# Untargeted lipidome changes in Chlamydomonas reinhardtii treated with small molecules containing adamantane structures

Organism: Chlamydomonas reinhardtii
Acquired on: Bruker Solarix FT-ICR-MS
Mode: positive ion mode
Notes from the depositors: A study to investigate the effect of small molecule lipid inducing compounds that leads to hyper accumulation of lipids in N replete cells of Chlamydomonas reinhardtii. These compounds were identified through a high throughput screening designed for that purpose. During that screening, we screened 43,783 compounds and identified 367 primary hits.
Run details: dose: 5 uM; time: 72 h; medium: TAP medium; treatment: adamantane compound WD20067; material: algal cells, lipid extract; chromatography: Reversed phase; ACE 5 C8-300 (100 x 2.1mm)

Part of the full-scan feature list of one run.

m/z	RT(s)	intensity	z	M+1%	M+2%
762.538	1588	2.5e7	1	21	-
367.314	1589	8.8e7	-	-	-
183.654	1589	2.2e7	-	-	-
818.622	1589	1.9e7	-	-	-
380.790	1589	1.9e7	-	-	-
367.270	1590	1.1e8	-	-	-
244.874	1590	1.0e8	-	-	-
760.423	1590	8.7e7	1	45	10
736.561	1590	3.8e7	-	-	-
253.531	1590	1.8e7	3	36	-
792.564	1590	1.7e7	-	-	-
760.356	1590	1.6e7	1	49	-
380.261	1590	1.3e7	1	10	-
762.587	1590	2.6e7	-	-	-
183.658	1590	1.4e7	-	-	-
760.596	1592	1.3e8	-	-	-
734.390	1592	5.4e7	-	-	-
708.533	1592	2.1e7	1	37	-
253.540	1592	2.1e7	-	-	-
245.194	1592	1.8e7	-	-	-
245.215	1592	9.6e6	-	-	-
244.884	1593	5.5e7	3	44	-
245.203	1593	3.1e7	-	-	-
734.329	1593	1.4e7	-	-	-
760.560	1594	8.9e8	1	29	6
380.295	1594	8.2e7	2	31	-
380.314	1594	3.9e7	2	30	-
761.496	1594	3.4e7	1	23	-
380.331	1594	2.8e7	1	4	-
253.550	1594	2.6e7	3	27	-
253.535	1594	1.1e7	-	-	-
183.900	1595	1.1e7	-	-	-
761.635	1596	2.0e7	-	-	-
734.726	1596	9.7e6	-	-	-
244.877	1597	2.1e8	-	-	-
244.885	1597	6.6e7	-	-	-
736.583	1597	4.7e7	-	-	-
793.617	1597	3.8e7	-	-	-
735.355	1597	2.6e7	-	-	-
760.667	1597	9.4e6	1	38	-
737.572	1598	2.0e7	-	-	-
1494.065	1598	6.5e7	1	98	-
1468.771	1598	1.5e7	-	-	-
1469.122	1601	1.4e8	1	49	17
1467.795	1601	2.8e7	-	-	-
183.908	1601	2.0e7	-	-	-
1468.502	1601	1.4e7	-	-	-
367.305	1602	3.2e8	2	39	-
244.877	1602	2.3e8	3	37	-
1469.028	1602	1.6e8	1	39	-
183.660	1602	3.6e7	-	-	-
1468.879	1602	2.6e7	1	51	-
183.665	1602	1.9e7	-	-	-
183.912	1602	1.2e7	-	-	-
1470.990	1602	1.1e7	-	-	-
183.904	1602	9.6e6	-	-	-
734.547	1602	6.8e9	1	43	3
1468.062	1602	2.6e8	-	-	-
367.791	1602	2.5e8	-	-	-
367.824	1602	9.4e7	-	-	-
245.205	1602	6.8e7	-	-	-
245.198	1602	3.4e7	-	-	-
1468.319	1602	3.0e7	-	-	-
245.220	1602	2.9e7	-	-	-
733.546	1602	1.9e7	-	-	-
866.688	1602	1.4e7	1	53	-
1467.535	1602	1.3e7	-	-	-
734.093	1602	1.2e7	-	-	-
1467.972	1603	3.4e7	-	-	-
1468.688	1603	1.8e7	-	-	-
840.677	1603	1.0e7	-	-	-
756.542	1603	1.0e7	-	-	-
1490.055	1603	9.8e6	1	94	59
367.289	1604	5.9e8	1	4	-
734.418	1604	3.6e8	1	49	9
367.321	1604	2.4e8	1	2	-
367.272	1604	2.0e8	2	42	-
244.870	1604	1.7e8	-	-	-
244.862	1604	8.7e7	-	-	-
244.884	1604	7.1e7	-	-	-
183.657	1604	5.4e7	-	-	-
735.685	1604	3.0e7	-	-	-
183.665	1604	1.9e7	-	-	-
734.351	1605	6.4e7	3	156	-
183.648	1605	2.3e7	-	-	-
183.652	1605	2.2e7	-	-	-
760.395	1606	1.3e7	-	-	-
792.613	1606	7.5e7	-	-	-
183.665	1606	1.9e7	-	-	-
734.659	1607	3.5e7	1	37	-
734.712	1607	2.0e7	-	-	-
183.665	1608	1.7e7	-	-	-
794.622	1608	1.0e7	-	-	-
1467.682	1609	1.5e7	-	-	-
734.724	1610	1.0e7	-	-	-
734.288	1611	1.8e7	-	-	-
736.612	1611	1.0e7	-	-	-
183.644	1612	1.0e7	-	-	-
183.648	1612	2.2e7	-	-	-
792.584	1613	4.4e7	-	-	-
766.604	1613	3.2e7	1	60	-
735.466	1613	2.1e7	-	-	-
767.627	1613	9.6e6	-	-	-
819.624	1614	1.6e7	1	39	-
735.395	1615	3.4e7	-	-	-
183.906	1615	1.6e7	-	-	-
183.898	1615	1.1e7	-	-	-
868.671	1616	2.1e7	-	-	-
734.694	1616	1.8e7	-	-	-
367.768	1616	1.8e7	-	-	-
766.574	1616	1.1e7	1	60	16
894.681	1616	9.8e6	1	52	-
245.190	1616	1.4e7	-	-	-
735.450	1617	3.2e7	-	-	-
245.182	1617	1.1e7	-	-	-
367.250	1617	1.0e7	-	-	-
734.521	1618	4.5e8	-	-	-
367.281	1618	7.5e7	-	-	-
734.390	1618	6.0e7	-	-	-
367.315	1618	3.6e7	-	-	-
244.866	1618	2.2e7	-	-	-
244.859	1618	1.4e7	-	-	-
367.833	1618	9.7e6	-	-	-
245.193	1619	2.1e7	-	-	-
245.215	1619	1.0e7	-	-	-
367.784	1620	8.3e7	-	-	-
735.645	1620	2.9e7	-	-	-
734.586	1621	2.7e8	1	60	-
736.530	1621	6.1e7	1	19	-
894.708	1622	1.3e7	1	70	-
869.696	1622	1.5e7	-	-	-
183.659	1623	2.4e7	-	-	-
792.567	1624	2.6e7	-	-	-
760.534	1624	8.3e7	-	-	-
868.693	1624	2.3e7	-	-	-
367.292	1625	4.3e7	2	27	-
183.650	1625	1.6e7	-	-	-
183.662	1625	1.2e7	-	-	-
760.568	1626	7.0e7	-	-	-
842.672	1626	3.7e7	1	58	-
183.647	1626	2.0e7	-	-	-
819.643	1626	1.0e7	-	-	-
396.312	1626	9.5e6	2	35	-
367.327	1627	2.6e7	-	-	-
183.656	1627	1.8e7	-	-	-
868.642	1627	1.6e7	1	63	-
244.878	1628	4.2e7	-	-	-
761.536	1628	3.6e7	1	25	-
734.648	1628	2.9e7	-	-	-
894.650	1628	9.6e6	1	61	-
367.312	1628	1.0e8	-	-	-
760.595	1628	2.9e7	1	46	13
842.631	1628	2.8e7	1	56	-
244.855	1628	2.6e7	-	-	-
183.646	1628	2.5e7	-	-	-
183.660	1628	1.0e7	-	-	-
244.847	1629	2.0e7	-	-	-
793.568	1629	1.4e7	1	26	-
183.646	1630	2.9e7	-	-	-
183.642	1630	1.4e7	-	-	-
367.249	1630	1.3e7	-	-	-
734.330	1630	1.0e7	-	-	-
183.651	1631	1.9e7	-	-	-
244.849	1631	1.7e7	-	-	-
870.701	1632	2.4e7	1	55	-
760.479	1632	2.0e7	1	50	-
896.715	1633	1.3e7	-	-	-
792.631	1634	1.0e7	-	-	-
734.553	1636	4.8e8	-	-	-
367.789	1636	1.3e7	-	-	-
244.858	1636	1.3e7	-	-	-
844.640	1638	1.0e7	1	64	-
844.699	1639	1.2e7	1	63	-
792.604	1640	5.2e7	-	-	-
870.650	1642	3.8e7	1	57	-
870.585	1642	1.9e7	1	59	-
896.740	1642	1.6e7	-	-	-
896.658	1642	1.3e7	1	65	-
435.337	1642	1.3e7	2	53	-
870.725	1642	3.9e7	1	61	-
897.744	1644	9.8e6	-	-	-
792.605	1646	4.0e7	-	-	-
898.672	1652	1.1e7	-	-	-
898.755	1653	1.1e7	1	63	-
847.733	1656	9.3e6	-	-	-
846.654	1656	1.4e7	-	-	-
872.600	1658	3.1e7	-	-	-
872.743	1659	6.6e7	1	57	-
846.716	1659	1.6e7	-	-	-
760.561	1659	1.4e7	1	49	-
873.603	1660	1.9e7	-	-	-
436.345	1660	1.8e7	2	63	-
872.544	1660	1.2e7	1	56	-
872.665	1660	5.8e7	1	59	-
436.362	1660	1.0e7	2	57	-
1637.388	1661	1.2e7	1	116	83
783.684	1663	9.7e7	-	-	-
1637.283	1663	9.3e6	1	123	-
391.352	1664	2.1e7	2	43	-
782.707	1665	1.2e8	1	57	15
